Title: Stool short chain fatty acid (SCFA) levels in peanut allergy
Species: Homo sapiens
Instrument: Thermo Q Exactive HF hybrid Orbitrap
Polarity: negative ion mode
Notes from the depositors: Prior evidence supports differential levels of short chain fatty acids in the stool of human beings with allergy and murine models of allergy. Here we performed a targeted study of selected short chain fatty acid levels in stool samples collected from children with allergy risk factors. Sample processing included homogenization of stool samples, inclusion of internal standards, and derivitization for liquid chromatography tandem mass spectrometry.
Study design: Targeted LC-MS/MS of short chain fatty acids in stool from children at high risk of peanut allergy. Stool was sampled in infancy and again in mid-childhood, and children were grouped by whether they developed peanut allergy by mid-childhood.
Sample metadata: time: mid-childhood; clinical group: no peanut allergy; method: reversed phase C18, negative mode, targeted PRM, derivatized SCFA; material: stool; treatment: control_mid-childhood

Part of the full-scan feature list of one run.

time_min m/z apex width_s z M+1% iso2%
6.92 349.995 1.2e4 5 - - -
6.92 321.031 1.2e4 3 - - -
6.92 390.901 1.1e4 8 - - -
6.92 193.050 1.0e4 7 - - -
6.92 362.902 1.0e4 7 - - -
6.93 228.903 1.9e4 223 - - -
6.93 415.985 1.8e4 4 - - -
6.93 258.103 1.7e4 4 - - -
6.93 305.000 1.4e4 6 - - -
6.93 383.017 1.1e4 5 - - -
6.93 251.147 1.0e4 4 - - -
6.94 169.091 1.8e4 3 - - -
6.94 416.132 1.7e4 2 - - -
6.94 328.100 1.6e4 4 - - -
6.94 159.981 1.2e4 8 - - -
6.94 484.123 1.2e4 3 - - -
6.94 309.041 1.2e4 6 - - -
6.94 349.079 1.1e4 5 - - -
6.94 308.988 1.1e4 3 - - -
6.94 211.091 1.7e4 3 - - -
6.94 252.075 1.6e4 5 - - -
6.94 174.914 1.5e4 8 - - -
6.94 277.097 1.4e4 5 - - -
6.94 159.893 1.0e4 7 - - -
6.94 201.932 1.0e4 5 - - -
6.95 232.764 2.1e4 9 - - -
6.95 197.108 1.7e4 2 - - -
6.95 244.985 1.7e4 37 - - -
6.95 320.886 1.2e4 10 - - -
6.95 180.923 1.1e4 3 - - -
6.95 317.025 1.7e4 5 - - -
6.95 462.096 1.3e4 3 - - -
6.95 279.955 1.2e4 5 - - -
6.95 180.812 1.2e4 4 - - -
6.95 323.900 1.1e4 7 - - -
6.95 321.942 8.9e3 5 - - -
6.95 174.998 8.0e3 2 - - -
6.95 182.896 7.9e3 16 - - -
6.95 222.906 6.9e3 50 - - -
6.95 463.896 6.9e3 42 - - -
6.95 176.816 2.1e4 12 - - -
6.95 242.057 1.8e4 7 - - -
6.95 230.766 1.6e4 10 - - -
6.95 395.908 1.5e4 18 - - -
6.95 322.066 1.4e4 3 - - -
6.95 306.050 1.1e4 4 - - -
6.96 422.184 2.2e4 4 - - -
6.96 458.161 2.1e4 4 - - -
6.96 296.890 1.8e4 2 - - -
6.96 282.950 1.2e4 5 - - -
6.96 352.995 1.1e4 4 - - -
6.96 223.901 1.1e4 3 - - -
6.96 239.053 1.1e4 3 - - -
6.96 363.869 1.0e4 4 - - -
6.96 174.001 9.5e3 3 - - -
6.96 168.948 9.0e3 11 - - -
6.96 185.042 8.5e3 13 - - -
6.96 323.909 1.2e4 67 - - -
6.96 333.898 1.1e4 2 - - -
6.96 328.894 1.1e4 23 - - -
6.96 316.897 7.1e3 21 - - -
6.97 276.060 2.1e4 4 - - -
6.97 420.983 1.5e4 4 - - -
6.97 182.921 8.2e3 6 - - -
6.97 179.902 6.9e3 33 - - -
6.97 170.870 5.9e3 5 - - -
6.97 286.912 5.2e3 16 - - -
6.98 184.889 8.2e3 12 - - -
6.98 168.919 7.3e3 12 - - -
6.98 174.915 7.1e3 2 - - -
6.98 398.886 6.7e3 2 - - -
6.98 202.960 5.0e3 2 - - -
6.98 174.996 1.5e4 32 - - -
6.98 235.989 1.1e4 14 - - -
6.98 218.321 8.3e3 1 - - -
6.98 192.066 8.2e3 12 - - -
6.98 166.925 7.7e3 3 - - -
6.98 254.906 6.9e3 64 - - -
6.98 165.066 5.8e3 1 - - -
6.99 317.062 9.5e3 32 - - -
6.99 218.934 5.8e3 1 - - -
6.99 207.051 4.8e3 4 - - -
6.99 182.899 1.2e4 68 - - -
6.99 305.971 9.5e3 3 - - -
6.99 245.160 9.4e3 65 - - -
6.99 308.959 9.4e3 3 - - -
6.99 324.943 8.6e3 66 - - -
6.99 255.033 6.7e3 5 - - -
6.99 165.055 5.8e3 3 - - -
7.00 269.103 7.8e3 15 - - -
7.00 317.892 7.4e3 30 - - -
7.00 198.079 7.1e3 22 - - -
7.00 189.920 6.5e3 14 - - -
7.00 200.919 6.5e3 66 - - -
7.00 392.870 5.9e3 7 - - -
7.00 265.928 5.1e3 7 - - -
7.00 160.841 9.0e3 59 - - -
7.00 356.924 8.8e3 44 - - -
7.00 160.892 7.9e3 52 - - -
7.00 273.923 7.4e3 5 - - -
7.00 292.870 6.3e3 18 - - -
7.00 188.887 6.1e3 39 - - -
7.00 283.065 5.1e3 3 - - -
7.00 187.014 5.0e3 2 - - -
7.00 179.034 5.0e3 6 - - -
7.00 264.928 4.7e3 3 - - -
7.01 305.918 7.6e3 66 - - -
7.01 187.888 6.9e3 33 - - -
7.01 187.060 4.9e3 9 - - -
7.01 201.113 5.4e3 3 - - -
7.01 200.940 5.0e3 1 - - -
7.01 175.968 1.2e4 64 - - -
7.01 294.985 1.0e4 67 - - -
7.01 160.914 8.8e3 8 - - -
7.01 369.906 8.2e3 7 - - -
7.01 295.882 6.5e3 9 - - -
7.01 316.875 5.4e3 4 - - -
7.01 433.837 4.9e3 7 - - -
7.02 266.910 6.2e3 63 - - -
7.02 230.111 5.4e3 15 - - -
7.02 225.113 4.6e3 2 - - -
7.02 156.915 7.3e3 48 - - -
7.02 151.039 6.4e3 58 - - -
7.02 173.117 5.0e3 8 - - -
7.03 157.086 5.5e3 3 - - -
7.03 396.882 5.4e3 4 - - -
7.03 316.906 1.3e4 30 - - -
7.03 306.938 5.5e3 3 - - -
7.03 285.051 5.0e3 3 - - -
7.04 213.055 1.3e4 3 - - -
7.04 191.931 5.7e3 4 - - -
7.04 242.875 7.2e3 13 - - -
7.04 290.903 6.6e3 42 - - -
7.04 335.150 6.3e3 4 - - -
7.04 385.880 4.6e3 8 - - -
7.05 171.831 4.9e3 5 - - -
7.05 211.097 1.2e4 37 - - -
7.05 271.119 9.9e3 13 - - -
7.05 255.124 8.7e3 18 - - -
7.05 207.918 7.5e3 57 - - -
7.05 156.066 5.4e3 15 - - -
7.05 424.818 4.6e3 1 - - -
7.06 186.938 5.6e3 3 - - -
7.06 312.935 4.7e3 5 - - -
7.06 265.911 1.7e4 66 - - -
7.06 204.966 5.0e3 5 - - -
7.06 430.928 4.9e3 8 - - -
7.07 335.100 9.3e3 3 - - -
7.07 411.855 6.6e3 51 - - -
7.07 202.918 5.5e3 14 - - -
7.07 291.865 4.8e3 5 - - -
7.07 301.934 4.7e3 4 - - -
7.08 307.890 1.2e4 15 - - -
7.08 478.125 8.8e3 2 - - -
7.08 464.878 6.0e3 3 - - -
7.08 202.960 5.2e3 40 - - -
7.08 259.119 5.2e3 9 - - -
7.08 259.909 4.6e3 3 - - -
7.09 170.870 6.3e3 16 - - -
7.09 256.895 5.5e3 5 - - -
7.09 286.970 9.0e3 64 - - -
7.09 388.891 8.8e3 8 - - -
7.09 387.876 5.1e3 12 - - -
7.09 283.947 5.0e3 3 - - -
7.09 159.964 4.9e3 4 - - -
7.09 277.906 4.9e3 2 - - -
7.09 263.889 4.6e3 4 - - -
7.10 157.871 6.2e3 2 - - -
7.10 180.912 5.0e3 3 - - -
7.10 207.877 4.8e3 13 - - -
7.10 244.897 4.8e3 2 - - -
7.10 196.894 4.6e3 4 - - -
7.10 249.918 5.9e3 3 - - -
7.10 360.858 5.5e3 7 - - -
7.11 150.946 9.1e3 66 - - -
7.11 166.926 8.9e3 37 - - -
7.11 154.945 6.7e3 31 - - -
7.11 269.085 6.2e3 7 - - -
7.11 273.923 5.5e3 4 - - -
7.11 193.931 5.4e3 4 - - -
7.12 197.081 7.3e3 31 - - -
7.12 468.897 6.2e3 8 - - -
7.12 187.014 5.4e3 7 - - -
7.12 219.862 4.6e3 8 - - -
7.12 365.889 7.0e3 10 - - -
7.12 241.039 6.6e3 2 - - -
7.12 345.902 5.7e3 3 - - -
7.12 239.053 5.6e3 15 - - -
7.12 287.044 1.1e4 2 - - -
7.13 153.932 5.3e3 4 - - -
7.13 417.925 5.0e3 11 - - -
7.13 196.884 5.0e3 5 - - -
7.13 237.924 5.2e3 18 - - -
7.14 249.918 5.0e3 15 - - -
7.14 315.088 4.8e3 2 - - -
7.14 204.902 4.6e3 8 - - -
7.14 238.890 5.4e3 4 - - -
7.15 160.914 9.6e3 4 - - -
7.15 390.874 6.1e3 9 - - -
7.15 179.034 5.3e3 7 - - -
7.16 350.858 5.3e3 2 - - -
7.16 265.928 5.5e3 10 - - -
7.16 316.875 5.4e3 17 - - -
7.16 157.086 4.6e3 8 - - -
7.17 209.833 1.4e4 65 - - -
7.17 217.108 4.8e3 2 - - -
7.17 433.837 4.8e3 8 - - -
7.17 191.930 4.6e3 4 - - -
7.17 257.139 8.1e3 12 - - -
7.17 181.931 5.6e3 19 - - -
7.17 201.076 5.3e3 21 - - -
7.17 373.905 5.2e3 1 - - -
7.17 335.896 5.1e3 5 - - -
7.17 225.113 5.0e3 10 - - -
7.17 243.049 4.7e3 2 - - -
7.17 204.956 4.9e3 13 - - -
7.17 392.870 4.8e3 2 - - -
7.17 239.128 4.7e3 5 - - -
7.18 306.938 5.4e3 8 - - -
7.18 273.923 4.9e3 8 - - -
7.19 301.918 1.8e4 67 - - -
7.19 171.831 7.3e3 7 - - -
7.19 277.906 5.1e3 2 - - -
7.19 216.898 5.0e3 12 - - -
7.19 193.926 4.8e3 4 - - -
7.20 207.050 4.9e3 4 - - -
7.20 187.060 5.4e3 4 - - -
7.20 164.895 4.7e3 2 - - -
7.20 273.134 4.6e3 5 - - -
7.20 157.050 1.1e4 67 - - -
7.20 264.928 5.3e3 8 - - -
7.21 180.912 4.7e3 2 - - -
7.22 168.835 6.1e3 12 - - -
7.22 295.882 5.8e3 25 - - -
7.22 345.902 4.7e3 7 - - -
7.23 409.077 7.8e3 3 - - -
7.23 234.158 7.4e3 65 - - -
7.23 219.862 4.8e3 6 - - -
7.24 462.879 5.6e3 45 - - -
7.24 193.931 5.4e3 11 - - -
7.24 193.050 8.3e3 5 - - -
7.24 432.865 4.7e3 2 - - -
7.25 171.831 6.1e3 5 - - -
7.25 192.066 4.7e3 4 - - -
7.26 259.013 4.8e3 10 - - -
7.26 321.942 6.3e3 14 - - -
7.26 168.029 5.5e3 19 - - -
7.26 464.878 5.2e3 4 - - -
7.27 387.148 5.1e3 4 - - -
7.27 379.156 5.0e3 4 - - -
7.27 160.982 5.0e3 2 - - -
7.27 168.919 5.2e3 5 - - -
7.27 234.761 4.6e3 11 - - -
7.28 174.996 1.3e4 10 - - -
7.28 235.990 9.0e3 8 - - -
7.28 173.117 5.3e3 10 - - -
7.28 174.916 5.2e3 3 - - -
7.28 314.924 5.1e3 20 - - -
7.28 293.885 1.7e4 68 - - -
7.28 181.016 8.2e3 9 - - -
7.28 392.870 5.2e3 46 - - -
7.28 396.882 5.1e3 13 - - -
7.29 360.858 6.1e3 5 - - -
7.29 180.812 5.2e3 6 - - -
7.29 263.889 4.6e3 5 - - -
7.29 384.884 5.4e3 34 - - -
7.29 158.892 4.8e3 7 - - -
7.30 217.108 4.8e3 4 - - -
7.30 163.039 5.5e3 5 - - -
7.30 189.076 4.8e3 4 - - -
7.31 257.819 9.3e3 64 - - -
7.31 348.120 5.2e3 2 - - -
7.31 214.144 1.9e4 3 - - -
7.31 457.270 6.5e3 3 - - -
7.31 216.928 4.9e3 20 - - -
7.31 300.099 4.8e3 9 - - -
7.31 285.051 4.7e3 4 - - -
7.32 182.064 1.6e4 3 - - -
7.32 369.861 5.8e3 25 - - -
7.32 184.889 5.4e3 7 - - -
7.32 171.831 5.1e3 3 - - -
7.32 239.053 4.9e3 6 - - -
7.32 273.134 4.6e3 4 - - -
7.32 236.936 4.6e3 12 - - -
7.33 242.874 6.2e3 6 - - -
7.33 200.129 4.6e3 6 - - -
7.33 213.113 4.6e3 4 - - -
7.33 179.045 1.1e4 3 - - -
7.34 290.873 9.3e3 17 - - -
7.34 166.942 5.9e3 15 - - -
7.34 306.938 5.0e3 2 - - -
7.34 294.110 6.5e3 2 - - -
7.34 311.096 5.3e3 15 - - -
7.34 265.928 5.0e3 4 - - -
7.34 321.078 4.7e3 8 - - -
7.35 234.052 1.0e4 4 - - -
7.36 267.909 8.6e3 64 - - -
7.36 315.864 5.6e3 36 - - -
7.36 296.021 1.8e4 3 - - -
7.36 187.873 7.3e3 61 - - -
7.36 297.134 7.1e3 21 - - -
7.36 201.076 5.2e3 4 - - -
7.36 325.862 1.1e4 43 - - -
7.36 323.040 9.7e3 3 - - -
7.36 255.822 9.2e3 64 - - -
7.36 397.130 8.5e3 16 - - -
7.36 363.070 7.5e3 2 - - -
7.36 368.061 6.8e3 1 - - -
7.36 322.893 5.0e3 9 - - -
7.36 193.926 4.9e3 7 - - -
7.36 204.902 4.8e3 7 - - -
7.37 298.018 6.5e3 2 - - -
7.37 456.191 9.4e3 3 - - -
7.37 391.970 8.3e3 3 - - -
7.38 483.210 1.3e4 3 - - -
7.38 393.966 6.5e3 2 - - -
7.38 189.920 6.1e3 20 - - -
7.38 312.935 5.1e3 9 - - -
7.38 187.060 5.1e3 21 - - -
7.38 263.889 4.7e3 13 - - -
7.38 324.882 9.4e3 63 - - -
7.38 345.864 5.7e3 23 - - -
7.38 373.905 4.9e3 4 - - -
7.38 295.905 4.9e3 7 - - -
7.38 387.115 4.7e3 5 - - -
7.39 168.919 5.9e3 4 - - -
7.39 204.966 5.2e3 39 - - -
7.39 369.138 4.9e3 6 - - -
7.39 189.870 4.8e3 9 - - -
7.39 398.887 4.7e3 11 - - -
7.39 217.108 4.7e3 3 - - -
7.39 396.882 5.5e3 3 - - -
7.39 433.837 4.8e3 2 - - -
7.39 464.879 5.5e3 37 - - -
7.40 283.947 4.9e3 4 - - -
7.41 171.831 6.1e3 5 - - -
7.42 235.990 7.7e3 7 - - -
7.42 181.016 6.8e3 9 - - -
7.42 430.928 6.3e3 20 - - -
7.42 296.144 7.6e3 3 - - -
7.42 245.139 7.5e3 12 - - -
7.42 291.865 5.3e3 2 - - -
7.42 180.812 4.8e3 11 - - -
7.42 187.014 4.6e3 1 - - -
7.43 171.831 6.0e3 3 - - -
7.43 285.117 5.9e3 5 - - -
7.43 373.905 5.2e3 2 - - -
7.43 158.892 5.0e3 6 - - -
7.43 371.153 5.1e3 2 - - -
7.43 286.912 4.9e3 27 - - -
7.43 237.924 4.9e3 15 - - -
7.44 235.861 9.0e3 33 - - -
7.44 202.918 5.2e3 11 - - -
7.44 385.880 4.9e3 6 - - -
7.44 444.891 4.8e3 7 - - -
7.44 420.116 6.0e3 1 - - -
7.45 340.022 1.4e4 3 - - -
7.45 255.124 7.5e3 9 - - -
7.45 387.876 5.8e3 46 - - -
7.45 369.861 5.6e3 22 - - -
7.45 288.915 4.9e3 2 - - -
7.46 309.856 7.6e3 64 - - -
7.46 255.033 5.3e3 13 - - -
7.46 403.126 5.1e3 1 - - -
7.46 367.906 4.7e3 8 - - -
7.46 225.001 4.7e3 4 - - -
7.47 193.050 4.7e3 12 - - -
7.48 219.950 5.0e3 7 - - -
7.48 166.014 7.6e3 45 - - -
7.49 360.858 5.2e3 11 - - -
7.49 178.025 1.6e4 2 - - -
7.49 350.858 4.6e3 5 - - -
7.50 174.996 1.3e4 10 - - -
7.50 181.016 8.2e3 11 - - -
7.50 287.906 7.1e3 65 - - -
7.50 292.870 6.7e3 44 - - -
7.50 468.897 6.0e3 28 - - -
7.50 345.902 4.7e3 19 - - -
7.50 457.270 1.2e4 2 - - -
7.50 351.131 5.7e3 2 - - -
7.50 327.859 4.9e3 2 - - -
7.50 216.898 4.8e3 6 - - -
7.51 227.035 5.9e3 3 - - -
7.51 365.160 8.1e3 6 - - -
7.51 242.875 7.3e3 9 - - -
7.51 176.883 6.3e3 44 - - -
7.51 389.892 6.3e3 23 - - -
7.52 390.902 6.0e3 28 - - -
7.52 200.129 5.7e3 7 - - -
7.52 171.019 4.9e3 2 - - -
7.53 168.835 5.3e3 16 - - -
7.54 165.893 7.5e3 65 - - -
7.54 184.889 5.5e3 10 - - -
7.54 225.001 4.8e3 3 - - -
7.54 209.079 4.8e3 10 - - -
7.54 389.180 7.6e3 14 - - -
7.54 273.134 5.2e3 9 - - -
7.54 156.066 4.8e3 15 - - -
7.54 168.919 4.6e3 5 - - -
7.54 288.900 7.4e3 65 - - -
